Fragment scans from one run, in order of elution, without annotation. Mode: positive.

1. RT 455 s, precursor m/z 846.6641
* 184.0738 (11)
* 661.6122 (66)
* 788.6149 (100)

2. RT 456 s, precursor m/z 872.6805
* 184.0735 (7)
* 687.6275 (100)
* 814.6355 (23)

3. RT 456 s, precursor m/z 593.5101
* 262.2531 (8)
* 263.2356 (6)
* 313.2711 (37)
* 337.2681 (15)
* 337.2850 (4)
* 563.5998 (5)
* 575.5039 (100)
* 575.5471 (21)
* 593.5095 (30)

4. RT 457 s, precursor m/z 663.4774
* 327.0789 (4)
* 383.1397 (11)
* 439.2025 (31)
* 495.2649 (96)
* 551.3278 (89)
* 607.3893 (100)

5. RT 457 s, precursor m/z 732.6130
* 184.0734 (11)
* 308.3029 (6)
* 339.2897 (66)
* 340.2933 (100)
* 341.2959 (65)
* 392.2925 (34)
* 393.2957 (56)
* 394.2986 (35)
* 463.3030 (7)
* 464.3042 (5)
* 589.5554 (5)
* 590.5582 (8)
* 591.5617 (57)
* 714.5656 (8)

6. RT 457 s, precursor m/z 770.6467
* 184.0736 (95)
* 264.2694 (19)
* 504.3462 (5)
* 572.5740 (10)
* 590.5859 (41)
* 608.6049 (5)
* 629.5413 (4)
* 752.6353 (100)

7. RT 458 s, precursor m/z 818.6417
* 264.2688 (7)
* 265.2713 (5)
* 602.5856 (5)
* 603.5880 (26)
* 620.5958 (5)
* 621.5992 (30)
* 633.5792 (5)
* 639.6067 (4)
* 731.5786 (7)
* 760.5833 (9)
* 783.6530 (100)
* 801.6611 (62)
* 818.6537 (38)

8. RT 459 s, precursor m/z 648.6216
* 264.2699 (17)
* 265.2738 (8)
* 266.2770 (4)
* 282.2778 (4)
* 284.2931 (4)
* 612.5977 (4)
* 630.6158 (88)
* 648.6246 (100)

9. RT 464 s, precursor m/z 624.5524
* 325.2734 (40)
* 327.2950 (23)
* 337.2725 (16)
* 339.2892 (48)
* 589.5143 (100)
* 606.6127 (8)
* 607.5372 (9)
* 624.5513 (58)

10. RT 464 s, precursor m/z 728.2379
* 339.2914 (100)
* 390.2769 (56)
* 462.3116 (8)
* 587.5380 (38)

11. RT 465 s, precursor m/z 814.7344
* 125.0010 (10)
* 184.0740 (100)
* 184.9632 (5)
* 185.0762 (36)
* 652.6229 (4)
* 796.6755 (31)
* 812.0865 (13)

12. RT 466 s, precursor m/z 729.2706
* 339.2896 (100)
* 340.2919 (70)
* 390.2735 (35)
* 391.2794 (41)
* 392.2938 (13)
* 462.2898 (4)
* 463.2966 (5)
* 587.5360 (9)
* 588.5436 (48)
* 589.5563 (7)

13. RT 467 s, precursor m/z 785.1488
* 264.2683 (43)
* 265.2718 (4)
* 282.2794 (5)
* 586.5896 (17)
* 587.5920 (6)
* 604.5999 (53)
* 605.6022 (18)
* 622.6099 (6)
* 766.6518 (100)
* 767.6551 (50)

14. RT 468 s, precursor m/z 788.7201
* 125.0010 (5)
* 184.0734 (100)
* 185.0764 (27)
* 770.6604 (15)
* 786.1420 (7)

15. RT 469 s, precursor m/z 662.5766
* 287.2318 (6)
* 289.2531 (11)
* 337.2734 (15)
* 339.2906 (34)
* 341.3034 (27)
* 341.3217 (10)
* 363.2855 (26)
* 367.3188 (6)
* 389.3127 (8)
* 627.5335 (67)
* 645.5258 (12)
* 645.5503 (36)
* 645.5780 (10)
* 662.5713 (100)

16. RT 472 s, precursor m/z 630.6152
* 252.2695 (3)
* 264.2684 (36)
* 282.2796 (6)
* 600.6060 (2)
* 612.6034 (12)
* 630.6153 (100)

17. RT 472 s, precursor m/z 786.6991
* 184.0732 (9)
* 264.2686 (13)
* 265.2715 (12)
* 266.2773 (5)
* 588.5981 (11)
* 604.6039 (5)
* 605.6053 (11)
* 606.6136 (62)
* 624.6265 (56)
* 768.6600 (100)

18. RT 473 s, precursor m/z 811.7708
* 264.2684 (14)
* 265.2720 (10)
* 613.6089 (20)
* 630.6165 (12)
* 631.6188 (52)
* 649.6302 (9)
* 793.6702 (100)

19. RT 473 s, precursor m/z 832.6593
* 184.0741 (1)
* 264.2676 (1)
* 616.5961 (1)
* 617.6054 (3)
* 634.6097 (1)
* 635.6138 (3)
* 653.6262 (1)
* 774.6306 (6)
* 797.6668 (14)
* 815.6747 (11)
* 832.6595 (100)

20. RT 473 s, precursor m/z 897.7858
* 88.1150 (4)
* 207.9986 (5)
* 264.2701 (4)
* 612.6088 (7)
* 616.6123 (3)
* 630.6116 (17)
* 712.6260 (11)
* 792.6708 (60)
* 796.6561 (3)
* 796.6818 (5)
* 810.6752 (35)
* 837.6140 (3)
* 839.7006 (15)
* 897.7820 (100)

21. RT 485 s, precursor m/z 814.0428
* 184.0739 (100)
* 632.6316 (4)
* 633.6348 (26)
* 651.6452 (29)
* 795.6826 (24)

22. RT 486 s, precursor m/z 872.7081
* 184.0737 (12)
* 657.6311 (3)
* 675.6475 (6)
* 687.6240 (42)
* 814.6832 (11)
* 837.6969 (16)
* 855.7070 (13)
* 872.7017 (100)

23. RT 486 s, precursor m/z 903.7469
* 184.0736 (9)
* 816.6415 (100)
* 845.6668 (17)
* 903.7407 (13)

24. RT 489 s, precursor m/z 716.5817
* 261.2220 (2)
* 317.2480 (2)
* 339.2897 (7)
* 378.2746 (5)
* 419.3157 (14)
* 421.3313 (17)
* 575.5521 (2)
* 597.4860 (19)
* 601.5018 (3)
* 601.5212 (4)
* 681.5376 (3)
* 699.5147 (2)
* 699.5575 (7)
* 716.5784 (100)

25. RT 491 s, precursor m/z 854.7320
* 264.2684 (9)
* 644.6313 (6)
* 656.6306 (34)
* 674.6423 (38)
* 692.6536 (4)
* 836.6933 (100)

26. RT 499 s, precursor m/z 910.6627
* 432.3531 (4)
* 492.3694 (40)
* 552.3970 (4)
* 612.4107 (3)
* 850.6385 (12)
* 910.6606 (100)

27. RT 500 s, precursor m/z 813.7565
* 184.0739 (10)
* 264.2689 (13)
* 265.2723 (11)
* 614.6227 (5)
* 615.6257 (21)
* 617.6416 (5)
* 632.6338 (15)
* 633.6351 (50)
* 651.6469 (10)
* 795.6870 (100)

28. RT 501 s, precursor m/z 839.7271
* 184.0732 (7)
* 264.2687 (8)
* 265.2718 (4)
* 641.6413 (11)
* 656.6193 (13)
* 658.6447 (7)
* 659.6519 (40)
* 677.6616 (4)
* 779.6084 (5)
* 780.6105 (37)
* 821.7028 (100)

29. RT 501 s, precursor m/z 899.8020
* 88.1133 (4)
* 184.0742 (12)
* 264.2686 (5)
* 614.6248 (5)
* 632.6289 (21)
* 650.6479 (4)
* 714.6473 (6)
* 794.6843 (57)
* 812.6960 (28)
* 839.6882 (5)
* 841.7091 (88)
* 899.7908 (100)

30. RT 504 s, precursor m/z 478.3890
* 88.1145 (100)
* 427.3301 (8)
* 427.8285 (16)
* 478.3895 (76)

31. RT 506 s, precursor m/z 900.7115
* 184.0742 (11)
* 715.6576 (7)
* 797.5379 (5)
* 840.5732 (26)
* 842.6608 (100)
* 900.7101 (52)

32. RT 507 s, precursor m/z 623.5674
* 252.2698 (6)
* 264.2685 (23)
* 265.2721 (22)
* 282.2778 (7)
* 339.2899 (42)
* 340.2916 (41)
* 341.3082 (7)
* 575.6030 (5)
* 587.5989 (8)
* 605.5494 (41)
* 605.6035 (100)
* 606.5491 (4)
* 623.5660 (19)

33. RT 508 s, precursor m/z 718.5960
* 184.0739 (3)
* 261.2198 (2)
* 282.2787 (15)
* 339.2892 (14)
* 419.3130 (9)
* 421.3304 (26)
* 423.3446 (11)
* 577.5193 (7)
* 599.4985 (30)
* 603.5312 (10)
* 700.5281 (2)
* 701.5666 (9)
* 718.5939 (100)

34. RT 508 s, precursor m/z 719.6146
* 282.2777 (34)
* 283.2831 (32)
* 339.2886 (31)
* 340.2921 (33)
* 420.3174 (17)
* 421.3307 (34)
* 422.3364 (46)
* 423.3421 (16)
* 424.3448 (18)
* 578.5202 (13)
* 599.5165 (8)
* 600.5026 (100)
* 604.5300 (31)
* 702.5714 (37)

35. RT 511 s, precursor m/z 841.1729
* 184.0739 (100)
* 654.6118 (5)
* 660.6648 (29)
* 661.6647 (10)
* 678.6727 (41)
* 679.6777 (13)
* 778.6050 (14)
* 781.6198 (9)
* 807.5899 (5)
* 815.6968 (34)
* 823.7025 (7)
* 837.6792 (59)
* 838.6785 (6)
* 841.1766 (34)

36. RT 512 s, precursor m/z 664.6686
* 264.2701 (27)
* 549.4803 (6)
* 628.6324 (8)
* 646.6452 (100)

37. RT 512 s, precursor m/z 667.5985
* 338.2708 (8)
* 340.2930 (6)
* 341.3084 (6)
* 342.3061 (8)
* 366.3161 (5)
* 367.3265 (4)
* 369.3352 (8)
* 370.3395 (11)
* 632.5703 (100)
* 649.6421 (8)
* 650.5858 (8)
* 667.6046 (57)

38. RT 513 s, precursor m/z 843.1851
* 184.0734 (100)
* 185.0766 (4)
* 628.6406 (5)
* 808.6974 (5)
* 818.6575 (7)
* 818.7119 (4)
* 819.6494 (4)
* 839.6854 (9)
* 840.6520 (13)
* 840.9760 (4)
* 841.6309 (5)
* 843.1755 (5)

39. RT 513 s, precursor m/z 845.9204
* 125.0005 (8)
* 184.0732 (100)
* 185.0756 (36)
* 581.4343 (4)
* 842.9827 (19)

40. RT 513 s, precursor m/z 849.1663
* 184.0733 (49)
* 185.0771 (18)
* 186.0783 (16)
* 187.0783 (4)
* 562.4210 (5)
* 661.5836 (4)
* 661.6108 (4)
* 679.0172 (4)
* 830.6638 (5)
* 831.6286 (5)
* 844.6730 (15)
* 845.6274 (5)
* 845.6833 (47)
* 849.1630 (100)

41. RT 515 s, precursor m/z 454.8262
* 321.2106 (100)
* 405.3064 (41)
* 445.2714 (5)
* 454.8247 (37)

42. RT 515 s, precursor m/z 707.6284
* 407.3150 (45)
* 408.3178 (62)
* 409.3305 (40)
* 410.3342 (51)
* 601.5168 (12)
* 602.5201 (100)
* 690.5720 (13)

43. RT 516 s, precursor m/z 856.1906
* 184.0738 (37)
* 264.2694 (10)
* 646.6480 (6)
* 658.6453 (36)
* 676.6606 (38)
* 683.5959 (6)
* 684.6021 (6)
* 807.5904 (11)
* 808.5937 (8)
* 838.7123 (100)
* 844.6755 (74)
* 845.6818 (68)

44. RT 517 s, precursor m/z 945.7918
* 184.0739 (10)
* 844.6758 (100)
* 845.6749 (7)
* 945.7987 (5)

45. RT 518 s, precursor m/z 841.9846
* 184.0737 (60)
* 264.2690 (8)
* 265.2728 (4)
* 643.6595 (9)
* 660.6640 (6)
* 661.6658 (39)
* 679.6797 (10)
* 823.7183 (100)
* 837.6780 (5)
* 838.6739 (8)

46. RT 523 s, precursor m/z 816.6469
* 184.0737 (35)
* 675.6268 (100)

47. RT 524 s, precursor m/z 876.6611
* 184.0732 (3)
* 504.3407 (3)
* 601.5190 (2)
* 687.6284 (2)
* 689.6446 (3)
* 690.6420 (6)
* 691.6476 (35)
* 697.6827 (2)
* 818.6566 (19)
* 859.7263 (2)
* 876.6663 (100)

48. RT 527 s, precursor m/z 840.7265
* 264.2690 (20)
* 642.6531 (13)
* 660.6636 (42)
* 678.6731 (5)
* 822.7162 (100)
* 840.7209 (55)

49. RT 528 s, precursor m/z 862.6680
* 184.0734 (7)
* 545.4510 (9)
* 547.4700 (30)
* 549.4841 (6)
* 571.4670 (7)
* 573.4860 (100)
* 575.5043 (11)
* 591.4953 (5)
* 601.5184 (6)
* 809.6989 (7)
* 827.7075 (94)
* 844.6788 (9)
* 845.7198 (25)
* 858.6947 (8)

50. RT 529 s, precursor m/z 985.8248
* 184.0748 (13)
* 282.2801 (73)
* 310.3113 (8)
* 561.5261 (5)
* 589.5538 (41)
* 700.5233 (14)
* 845.6667 (11)
* 870.6948 (58)
* 872.7000 (7)
* 884.7032 (9)
* 897.7203 (6)
* 898.7156 (46)
* 968.8012 (100)
* 985.8167 (60)

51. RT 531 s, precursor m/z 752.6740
* 88.1141 (39)
* 361.2751 (5)
* 392.2917 (3)
* 549.4906 (4)
* 611.5383 (4)
* 709.5093 (7)
* 752.6723 (100)

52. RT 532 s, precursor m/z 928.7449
* 184.0737 (8)
* 868.6077 (17)
* 870.6916 (100)
* 928.7451 (21)

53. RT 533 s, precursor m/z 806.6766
* 184.0735 (19)
* 313.2733 (7)
* 491.4102 (13)
* 533.4302 (7)
* 549.4890 (4)
* 575.5037 (93)
* 691.6472 (21)
* 806.6815 (100)

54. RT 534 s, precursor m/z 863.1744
* 184.0735 (31)
* 547.4675 (23)
* 571.4706 (24)
* 573.4872 (70)
* 575.5026 (34)
* 665.6399 (11)
* 689.6354 (11)
* 827.7079 (100)
* 844.6837 (27)
* 845.6812 (30)
* 845.7294 (12)
* 858.6912 (37)
* 859.7000 (23)
* 863.1645 (46)

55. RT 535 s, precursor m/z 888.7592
* 571.4703 (11)
* 573.4855 (26)
* 575.5006 (12)
* 597.4863 (6)
* 599.5019 (27)
* 601.5212 (7)
* 689.6430 (11)
* 691.6432 (6)
* 703.6586 (6)
* 830.6661 (11)
* 835.7149 (5)
* 853.7253 (100)
* 871.7331 (12)
* 888.7516 (94)

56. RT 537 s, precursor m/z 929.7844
* 184.0734 (7)
* 869.6087 (12)
* 870.6911 (6)
* 871.6948 (100)

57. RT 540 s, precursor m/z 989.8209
* 184.0727 (11)
* 858.6888 (41)
* 872.7023 (56)
* 873.7023 (7)
* 873.7324 (5)
* 874.7099 (20)
* 929.6584 (4)
* 989.8250 (100)

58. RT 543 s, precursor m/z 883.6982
* 184.0732 (11)
* 711.6205 (9)
* 835.6168 (13)
* 872.7088 (100)
* 873.7089 (17)
* 883.6986 (23)

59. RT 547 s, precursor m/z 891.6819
* 504.3443 (9)
* 573.4882 (10)
* 574.4896 (19)
* 575.5029 (9)
* 576.5051 (19)
* 590.4536 (9)
* 600.5060 (8)
* 601.5186 (10)
* 602.5214 (22)
* 689.6453 (4)
* 856.7454 (67)
* 872.7104 (4)
* 874.7563 (14)
* 891.6826 (100)

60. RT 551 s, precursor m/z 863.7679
* 549.4850 (17)
* 550.4902 (31)
* 563.4679 (18)
* 564.4677 (34)
* 566.4867 (25)
* 575.5019 (22)
* 576.5074 (56)
* 589.4828 (39)
* 590.4854 (100)
* 591.4967 (31)
* 592.4994 (62)
* 604.5370 (36)
* 618.5173 (24)
* 846.7241 (39)

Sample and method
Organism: Mus musculus
Sample: material: sciatic nerve; enos background: +/+; health: diabetic; genotype: db/db
Data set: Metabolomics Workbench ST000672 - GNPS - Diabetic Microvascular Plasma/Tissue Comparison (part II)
